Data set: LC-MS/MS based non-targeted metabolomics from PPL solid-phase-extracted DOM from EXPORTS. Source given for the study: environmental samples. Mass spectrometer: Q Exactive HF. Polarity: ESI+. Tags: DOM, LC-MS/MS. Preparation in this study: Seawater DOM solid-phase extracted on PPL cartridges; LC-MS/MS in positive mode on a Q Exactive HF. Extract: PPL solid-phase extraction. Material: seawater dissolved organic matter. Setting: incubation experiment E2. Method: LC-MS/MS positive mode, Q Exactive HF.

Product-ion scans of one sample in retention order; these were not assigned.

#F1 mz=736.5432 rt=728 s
{"mass": [56.008, 57.071, 74.097, 80.948, 125.833, 140.882, 287.149, 303.340, 336.172, 357.078, 357.147, 476.792, 495.268], "abundance": [33, 84, 999, 35, 42, 39, 41, 109, 41, 38, 238, 39, 78]}

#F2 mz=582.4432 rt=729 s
{"mass": [74.097, 82.962, 129.987, 237.079, 357.146], "abundance": [999, 62, 66, 323, 132]}

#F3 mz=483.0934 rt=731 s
{"mass": [64.892, 80.949, 89.060, 105.849, 303.332, 357.147, 398.172], "abundance": [36, 174, 60, 44, 156, 999, 55]}

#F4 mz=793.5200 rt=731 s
{"mass": [58.953, 74.097, 101.088, 154.912, 190.967, 196.781, 221.195, 256.024, 306.279, 335.165, 357.147, 376.191, 511.072, 596.686], "abundance": [42, 439, 42, 41, 44, 45, 80, 44, 45, 999, 120, 140, 45, 43]}

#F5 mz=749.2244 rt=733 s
{"mass": [65.053, 74.097, 95.084, 176.133, 303.326, 357.146, 421.115, 599.108, 614.132, 646.121, 691.306, 749.224], "abundance": [25, 81, 23, 28, 71, 167, 25, 72, 522, 110, 38, 999]}

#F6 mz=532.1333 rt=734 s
{"mass": [62.982, 74.097, 129.987, 357.147], "abundance": [45, 165, 52, 999]}

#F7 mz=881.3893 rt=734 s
{"mass": [74.097, 283.027, 357.146, 573.567], "abundance": [999, 58, 138, 65]}

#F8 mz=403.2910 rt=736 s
{"mass": [57.896, 74.097, 80.948, 86.083, 90.977, 109.951, 127.986, 142.113, 183.162, 219.077, 325.731, 377.351], "abundance": [43, 999, 123, 70, 77, 47, 47, 49, 90, 198, 52, 48]}

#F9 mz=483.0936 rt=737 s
{"mass": [57.926, 68.094, 74.097, 80.948, 89.060, 128.049, 155.173, 217.198, 255.125, 303.312, 303.345, 357.147], "abundance": [45, 49, 43, 105, 73, 48, 52, 291, 47, 71, 73, 999]}

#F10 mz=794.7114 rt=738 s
{"mass": [74.097, 118.874, 119.030, 335.165, 336.169, 376.245, 481.351, 494.667, 513.440, 533.540, 545.348, 794.711], "abundance": [162, 45, 41, 119, 48, 48, 45, 46, 617, 49, 44, 999]}

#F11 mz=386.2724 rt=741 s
{"mass": [57.071, 74.097, 274.273], "abundance": [138, 999, 46]}

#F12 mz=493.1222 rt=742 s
{"mass": [63.937, 74.097, 90.978, 295.202, 303.333, 357.147, 398.176, 413.325], "abundance": [26, 57, 34, 25, 42, 999, 44, 283]}

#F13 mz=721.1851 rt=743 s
{"mass": [61.035, 74.097, 86.017, 88.892, 131.168, 216.924, 224.286, 371.163, 657.697, 721.186], "abundance": [40, 169, 44, 43, 46, 49, 54, 48, 57, 999]}

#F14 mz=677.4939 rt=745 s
{"mass": [57.071, 74.097, 97.853, 124.918, 133.914, 357.144, 387.272, 414.046, 518.607, 564.302], "abundance": [62, 999, 46, 43, 42, 52, 57, 48, 45, 50]}

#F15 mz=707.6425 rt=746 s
{"mass": [74.097, 83.929, 154.061, 172.133, 303.346, 357.145, 389.011, 448.273, 597.236, 707.641], "abundance": [147, 29, 33, 45, 34, 52, 34, 37, 34, 999]}

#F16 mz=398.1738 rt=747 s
{"mass": [74.097, 217.926, 217.951, 303.342, 357.147], "abundance": [42, 103, 110, 77, 999]}

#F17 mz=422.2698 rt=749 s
{"mass": [57.071, 74.097, 79.889, 82.945, 90.977, 126.170, 144.848, 158.964, 217.860, 303.324, 349.181], "abundance": [90, 999, 50, 189, 301, 52, 50, 83, 244, 70, 182]}

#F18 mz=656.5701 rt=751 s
{"mass": [74.097, 80.948, 375.299, 457.377, 491.110, 656.571], "abundance": [149, 50, 356, 259, 34, 999]}

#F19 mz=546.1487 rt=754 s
{"mass": [60.964, 74.097, 87.124, 106.107, 129.987, 303.318, 371.163, 386.919, 505.913], "abundance": [48, 145, 43, 39, 53, 115, 999, 41, 46]}

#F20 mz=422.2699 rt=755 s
{"mass": [57.071, 74.097, 75.009, 80.948, 82.946, 90.977, 105.888, 129.988, 158.964, 218.919, 223.122, 226.952, 347.738, 349.180], "abundance": [144, 999, 54, 100, 287, 352, 60, 56, 132, 66, 104, 98, 63, 212]}

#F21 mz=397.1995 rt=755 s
{"mass": [80.018, 81.063, 142.939, 163.078, 181.814, 303.334, 397.201], "abundance": [34, 35, 999, 39, 40, 54, 260]}

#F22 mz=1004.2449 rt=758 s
{"mass": [89.906, 90.977, 129.988, 217.212, 217.238, 226.950, 303.330, 353.835, 371.164, 657.529, 896.690, 1004.246], "abundance": [58, 92, 62, 164, 205, 56, 129, 58, 60, 54, 56, 999]}

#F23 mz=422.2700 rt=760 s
{"mass": [51.065, 57.071, 74.097, 80.948, 82.945, 90.977, 96.079, 158.965, 218.119, 226.951, 298.143, 303.339, 332.403, 338.415, 349.181, 353.697], "abundance": [47, 80, 999, 73, 249, 375, 53, 150, 284, 69, 54, 70, 62, 60, 327, 52]}

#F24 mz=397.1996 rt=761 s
{"mass": [138.979, 142.939, 217.112, 217.137, 303.342, 397.200], "abundance": [44, 999, 96, 149, 67, 360]}

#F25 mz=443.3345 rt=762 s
{"mass": [59.046, 78.936, 185.029, 303.319, 385.178, 443.335], "abundance": [28, 34, 120, 104, 52, 999]}

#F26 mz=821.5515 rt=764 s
{"mass": [74.097, 76.023, 217.023, 258.266, 303.333, 349.181, 359.829, 390.206], "abundance": [410, 54, 369, 63, 92, 999, 62, 212]}

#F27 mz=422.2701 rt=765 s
{"mass": [57.071, 57.900, 74.097, 80.949, 82.945, 90.977, 158.964, 218.920, 314.829, 349.183], "abundance": [110, 45, 999, 50, 243, 313, 130, 101, 53, 278]}

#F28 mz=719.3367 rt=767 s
{"mass": [74.097, 371.163, 371.216, 412.189, 719.335], "abundance": [110, 999, 32, 71, 108]}

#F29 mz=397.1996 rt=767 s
{"mass": [106.039, 142.939, 145.005, 217.212, 278.899, 303.325, 397.202], "abundance": [36, 999, 42, 219, 45, 91, 300]}

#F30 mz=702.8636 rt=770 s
{"mass": [64.978, 80.949, 90.977, 129.988, 158.964, 226.952, 265.963, 303.320, 371.163, 666.245], "abundance": [54, 67, 855, 165, 669, 999, 67, 105, 450, 61]}

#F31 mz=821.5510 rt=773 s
{"mass": [74.097, 349.181, 390.204, 601.156, 773.436], "abundance": [321, 999, 168, 52, 64]}

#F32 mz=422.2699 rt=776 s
{"mass": [57.936, 61.002, 74.097, 82.946, 90.977, 96.078, 143.142, 158.964, 217.925, 218.920, 349.181], "abundance": [59, 58, 999, 290, 459, 74, 54, 132, 57, 80, 328]}

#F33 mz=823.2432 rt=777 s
{"mass": [74.097, 217.221, 303.310, 303.346, 349.183, 350.182, 535.213, 673.130, 688.150, 720.134, 823.242], "abundance": [53, 225, 46, 48, 41, 32, 31, 62, 544, 74, 999]}

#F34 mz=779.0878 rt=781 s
{"mass": [70.994, 90.977, 110.085, 158.965, 217.934, 219.902, 303.321, 363.799, 371.163, 371.217, 373.896, 412.191, 439.150, 507.140, 628.567, 629.514], "abundance": [31, 95, 30, 45, 111, 35, 51, 36, 999, 59, 33, 65, 269, 59, 34, 33]}

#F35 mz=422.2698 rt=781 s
{"mass": [57.071, 74.097, 75.959, 80.948, 82.946, 90.977, 158.964, 218.920, 240.212, 293.263, 303.318, 349.180], "abundance": [71, 999, 55, 77, 301, 494, 184, 148, 51, 56, 74, 378]}

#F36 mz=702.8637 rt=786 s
{"mass": [80.948, 89.914, 90.977, 129.988, 158.964, 216.794, 226.952, 265.961, 303.327, 362.925, 371.161, 373.163, 390.126, 527.680, 570.478], "abundance": [43, 42, 756, 141, 551, 331, 999, 48, 94, 80, 282, 54, 44, 44, 43]}

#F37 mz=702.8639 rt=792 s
{"mass": [70.933, 74.097, 80.949, 90.977, 129.988, 158.964, 226.952, 362.924, 371.163, 428.256, 431.119, 501.697], "abundance": [29, 58, 42, 715, 110, 586, 999, 45, 232, 33, 40, 35]}

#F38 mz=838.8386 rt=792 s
{"mass": [74.097, 90.977, 112.096, 129.988, 158.964, 164.211, 226.952, 265.962, 325.898, 362.927, 366.829, 371.161, 436.259, 765.693], "abundance": [67, 417, 52, 63, 492, 61, 999, 70, 68, 132, 66, 183, 63, 67]}

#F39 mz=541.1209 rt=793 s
{"mass": [63.947, 74.097, 120.888, 195.868, 217.077, 303.320, 411.477, 541.121], "abundance": [52, 106, 55, 56, 410, 125, 59, 999]}

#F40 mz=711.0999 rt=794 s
{"mass": [90.977, 147.188, 197.253, 371.162, 412.186, 439.149], "abundance": [108, 27, 30, 999, 29, 241]}
